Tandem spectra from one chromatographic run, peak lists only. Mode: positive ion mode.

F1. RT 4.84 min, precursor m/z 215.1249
{215.1258, 999}
{173.0830, 71}
{174.0771, 42}
{132.0558, 41}

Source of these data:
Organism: Mus musculus
MS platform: Q Exactive Plus
This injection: health: influenza; treatment: influenza A virus infection; extract: methanol-water then dichloromethane-methanol; material: lung tissue; method: C8 reverse phase, positive polarity, ddMS2, Q Exactive Plus; latitude and longitude as deposited: 35.19 N, 97.44 W
Project: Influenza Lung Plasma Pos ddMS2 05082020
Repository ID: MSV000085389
